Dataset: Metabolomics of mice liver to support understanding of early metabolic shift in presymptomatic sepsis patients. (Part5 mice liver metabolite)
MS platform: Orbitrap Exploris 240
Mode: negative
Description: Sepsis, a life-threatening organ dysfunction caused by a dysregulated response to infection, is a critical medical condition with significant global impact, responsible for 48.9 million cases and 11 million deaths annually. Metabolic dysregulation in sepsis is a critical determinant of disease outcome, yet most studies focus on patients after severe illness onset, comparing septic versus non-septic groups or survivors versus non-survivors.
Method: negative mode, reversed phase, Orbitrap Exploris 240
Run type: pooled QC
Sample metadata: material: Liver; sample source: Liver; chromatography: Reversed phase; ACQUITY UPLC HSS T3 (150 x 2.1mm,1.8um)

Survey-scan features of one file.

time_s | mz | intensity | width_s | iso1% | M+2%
648 | 498.784 | 1.0e5 | 9 | - | -
648 | 561.865 | 1.0e5 | 3 | - | -
648 | 132.923 | 8.4e4 | 5 | - | -
648 | 175.962 | 7.3e4 | 11 | - | -
648 | 597.790 | 6.5e4 | 9 | - | -
648 | 500.785 | 6.1e4 | 4 | - | -
648 | 342.825 | 5.8e4 | 7 | - | -
648 | 158.939 | 5.8e4 | 30 | - | -
648 | 527.808 | 5.5e4 | 38 | - | -
648 | 550.799 | 5.3e4 | 57 | - | -
648 | 244.884 | 4.5e4 | 7 | - | -
648 | 100.954 | 4.1e4 | 4 | - | -
649 | 172.894 | 4.9e4 | 28 | - | -
649 | 398.887 | 4.3e4 | 9 | - | -
650 | 557.337 | 9.5e4 | 3 | - | -
651 | 582.881 | 4.1e4 | 59 | - | -
652 | 673.742 | 6.6e4 | 93 | - | -
652 | 657.717 | 3.9e4 | 15 | - | -
652 | 228.897 | 3.9e4 | 9 | - | -
654 | 99.926 | 2.8e5 | 7 | - | -
654 | 98.939 | 2.3e5 | 7 | - | -
654 | 102.933 | 1.4e5 | 10 | - | -
654 | 235.827 | 9.1e4 | 6 | - | -
654 | 225.799 | 7.7e4 | 7 | - | -
654 | 201.866 | 5.7e4 | 6 | - | -
654 | 197.924 | 5.4e4 | 6 | - | -
654 | 136.892 | 5.3e4 | 7 | - | -
654 | 312.836 | 5.2e4 | 7 | - | -
654 | 259.872 | 5.0e4 | 9 | - | -
654 | 86.947 | 4.6e4 | 7 | - | -
654 | 251.915 | 4.2e4 | 11 | - | -
654 | 367.877 | 4.0e4 | 18 | - | -
654 | 159.887 | 3.9e4 | 15 | - | -
655 | 266.896 | 4.5e4 | 28 | - | -
656 | 171.947 | 4.8e4 | 69 | - | -
656 | 124.891 | 4.6e4 | 81 | - | -
656 | 285.853 | 4.2e4 | 18 | - | -
657 | 426.829 | 4.0e4 | 20 | - | -
658 | 216.870 | 4.5e4 | 44 | - | -
658 | 162.934 | 4.0e4 | 94 | - | -
659 | 223.901 | 1.2e5 | 26 | - | -
660 | 305.870 | 4.6e4 | 62 | - | -
662 | 414.851 | 5.1e4 | 24 | - | -
662 | 463.890 | 4.3e4 | 19 | - | -
662 | 147.942 | 3.9e4 | 23 | - | -
663 | 297.925 | 4.4e4 | 39 | - | -
664 | 102.933 | 1.0e5 | 9 | - | -
665 | 187.889 | 4.3e4 | 30 | - | -
665 | 566.347 | 5.5e4 | 4 | - | -
666 | 200.859 | 3.0e5 | 4 | - | -
666 | 116.929 | 2.7e5 | 3 | - | -
666 | 99.926 | 2.6e5 | 3 | - | -
666 | 98.939 | 2.3e5 | 3 | - | -
666 | 134.895 | 2.0e5 | 3 | - | -
666 | 212.911 | 1.9e5 | 3 | - | -
666 | 145.924 | 1.5e5 | 3 | - | -
666 | 183.856 | 1.2e5 | 3 | - | -
666 | 83.931 | 1.1e5 | 3 | - | -
666 | 121.904 | 1.1e5 | 3 | - | -
666 | 241.914 | 9.9e4 | 3 | - | -
666 | 142.929 | 7.9e4 | 3 | - | -
666 | 174.926 | 7.4e4 | 3 | - | -
666 | 235.827 | 7.0e4 | 5 | - | -
666 | 176.949 | 4.1e4 | 26 | - | -
667 | 302.874 | 4.7e4 | 33 | - | -
668 | 250.884 | 3.9e4 | 14 | - | -
669 | 365.884 | 4.4e4 | 16 | - | -
670 | 210.867 | 5.3e4 | 145 | - | -
670 | 654.806 | 4.3e4 | 112 | - | -
670 | 149.004 | 3.9e4 | 8 | - | -
671 | 462.878 | 7.4e4 | 9 | - | -
672 | 474.781 | 4.1e4 | 78 | - | -
673 | 175.962 | 6.9e4 | 5 | - | -
673 | 151.884 | 5.9e4 | 86 | - | -
673 | 257.920 | 5.1e4 | 124 | - | -
673 | 308.864 | 4.5e4 | 27 | - | -
675 | 102.934 | 7.6e4 | 11 | - | -
675 | 136.906 | 4.2e4 | 44 | - | -
676 | 201.867 | 4.9e4 | 7 | - | -
676 | 235.827 | 4.5e4 | 3 | - | -
676 | 284.878 | 4.0e4 | 18 | - | -
677 | 102.934 | 8.1e4 | 3 | - | -
678 | 285.853 | 4.3e4 | 30 | - | -
680 | 209.919 | 4.0e4 | 12 | - | -
681 | 102.934 | 6.5e4 | 4 | - | -
682 | 793.691 | 4.1e4 | 16 | - | -
685 | 102.933 | 8.5e4 | 5 | - | -
685 | 462.878 | 6.7e4 | 47 | - | -
686 | 778.711 | 4.3e4 | 12 | - | -
688 | 223.901 | 1.0e5 | 8 | - | -
688 | 270.971 | 3.9e4 | 8 | - | -
689 | 159.887 | 4.0e4 | 25 | - | -
690 | 101.981 | 3.9e4 | 26 | - | -
691 | 224.909 | 4.3e4 | 49 | - | -
692 | 172.894 | 4.2e4 | 36 | - | -
692 | 98.939 | 2.6e5 | 3 | - | -
692 | 134.895 | 1.8e5 | 3 | - | -
692 | 183.856 | 1.6e5 | 3 | - | -
692 | 102.932 | 1.2e5 | 3 | - | -
692 | 83.931 | 1.1e5 | 3 | - | -
692 | 372.901 | 4.0e4 | 31 | - | -
694 | 672.780 | 4.2e4 | 6 | - | -
694 | 468.816 | 3.9e4 | 13 | - | -
694 | 102.934 | 8.4e4 | 11 | - | -
695 | 206.855 | 5.3e4 | 121 | - | -
695 | 451.808 | 4.2e4 | 47 | - | -
695 | 271.228 | 4.1e4 | 7 | - | -
696 | 142.929 | 4.6e4 | 7 | - | -
697 | 496.790 | 5.0e4 | 183 | - | -
697 | 289.895 | 4.2e4 | 32 | - | -
698 | 204.018 | 4.6e4 | 122 | - | -
698 | 324.835 | 5.5e4 | 77 | - | -
699 | 305.870 | 4.3e4 | 82 | - | -
699 | 290.890 | 4.0e4 | 36 | - | -
700 | 452.923 | 4.5e4 | 99 | - | -
700 | 223.901 | 1.4e5 | 11 | - | -
700 | 349.903 | 4.3e4 | 62 | - | -
701 | 339.233 | 4.1e4 | 4 | - | -
701 | 384.874 | 4.1e4 | 101 | - | -
701 | 176.949 | 4.0e4 | 43 | - | -
704 | 219.951 | 1.3e5 | 55 | - | -
704 | 223.901 | 1.2e5 | 3 | - | -
705 | 212.921 | 6.1e4 | 26 | - | -
705 | 157.863 | 4.1e4 | 11 | - | -
705 | 680.058 | 9.9e4 | 5 | 50 | -
706 | 116.929 | 2.9e5 | 3 | - | -
706 | 99.926 | 2.8e5 | 3 | - | -
706 | 115.921 | 2.7e5 | 5 | - | -
706 | 212.911 | 2.0e5 | 3 | - | -
706 | 134.895 | 2.0e5 | 3 | - | -
706 | 145.924 | 1.9e5 | 3 | - | -
706 | 186.904 | 1.9e5 | 3 | - | -
706 | 98.939 | 1.7e5 | 5 | - | -
706 | 183.856 | 1.5e5 | 3 | - | -
706 | 241.914 | 1.2e5 | 3 | - | -
706 | 235.827 | 1.2e5 | 4 | - | -
706 | 338.874 | 1.1e5 | 4 | - | -
706 | 102.932 | 1.0e5 | 3 | - | -
706 | 201.866 | 9.0e4 | 3 | - | -
706 | 165.894 | 6.5e4 | 3 | - | -
706 | 114.949 | 5.8e4 | 8 | - | -
706 | 527.808 | 5.6e4 | 11 | - | -
706 | 670.029 | 5.1e4 | 5 | - | -
706 | 131.935 | 4.5e4 | 9 | - | -
706 | 171.947 | 4.3e4 | 23 | - | -
706 | 385.163 | 4.3e4 | 7 | - | -
707 | 288.937 | 4.2e4 | 40 | - | -
707 | 274.960 | 3.9e4 | 71 | - | -
708 | 365.884 | 4.8e4 | 60 | - | -
708 | 184.890 | 4.2e4 | 119 | - | -
708 | 672.780 | 3.9e4 | 15 | - | -
709 | 324.908 | 5.2e4 | 30 | - | -
709 | 251.915 | 3.9e4 | 56 | - | -
709 | 223.901 | 1.3e5 | 13 | - | -
709 | 793.691 | 4.3e4 | 24 | - | -
710 | 200.859 | 1.9e5 | 3 | - | -
710 | 86.947 | 4.7e4 | 15 | - | -
710 | 195.855 | 4.0e4 | 7 | - | -
710 | 128.871 | 3.9e4 | 14 | - | -
710 | 199.887 | 3.9e4 | 62 | - | -
711 | 102.933 | 7.4e4 | 3 | - | -
711 | 619.767 | 4.7e4 | 65 | - | -
713 | 860.678 | 4.0e4 | 4 | - | -
713 | 519.778 | 4.0e4 | 24 | - | -
713 | 104.929 | 4.9e4 | 150 | - | -
713 | 182.902 | 4.5e4 | 176 | - | -
713 | 355.849 | 4.0e4 | 10 | - | -
713 | 124.891 | 3.9e4 | 34 | - | -
714 | 233.890 | 5.2e4 | 51 | - | -
714 | 604.791 | 5.2e4 | 4 | - | -
715 | 102.933 | 7.1e4 | 5 | - | -
716 | 285.853 | 4.4e4 | 20 | - | -
716 | 157.863 | 4.3e4 | 3 | - | -
718 | 219.951 | 1.3e5 | 16 | - | -
718 | 223.901 | 1.3e5 | 7 | - | -
718 | 500.784 | 4.8e4 | 18 | - | -
719 | 458.862 | 4.6e4 | 123 | - | -
720 | 102.934 | 6.8e4 | 7 | - | -
721 | 318.798 | 4.3e4 | 11 | - | -
722 | 654.806 | 4.7e4 | 115 | - | -
723 | 619.767 | 4.5e4 | 23 | - | -
724 | 356.130 | 4.3e4 | 5 | - | -
724 | 231.871 | 4.0e4 | 42 | - | -
725 | 156.895 | 4.0e4 | 37 | - | -
726 | 102.933 | 8.8e4 | 5 | - | -
726 | 147.935 | 3.9e4 | 24 | - | -
727 | 131.944 | 4.0e4 | 44 | - | -
727 | 191.932 | 5.2e4 | 28 | - | -
727 | 149.004 | 4.5e4 | 160 | - | -
727 | 187.889 | 4.4e4 | 83 | - | -
727 | 228.897 | 4.3e4 | 34 | - | -
727 | 216.870 | 4.2e4 | 18 | - | -
727 | 270.971 | 4.2e4 | 39 | - | -
728 | 747.692 | 5.4e4 | 128 | - | -
730 | 176.949 | 3.9e4 | 91 | - | -
731 | 99.926 | 2.9e5 | 3 | - | -
731 | 98.939 | 1.9e5 | 3 | - | -
731 | 235.827 | 6.4e4 | 5 | - | -
731 | 142.929 | 6.0e4 | 3 | - | -
731 | 165.894 | 4.7e4 | 12 | - | -
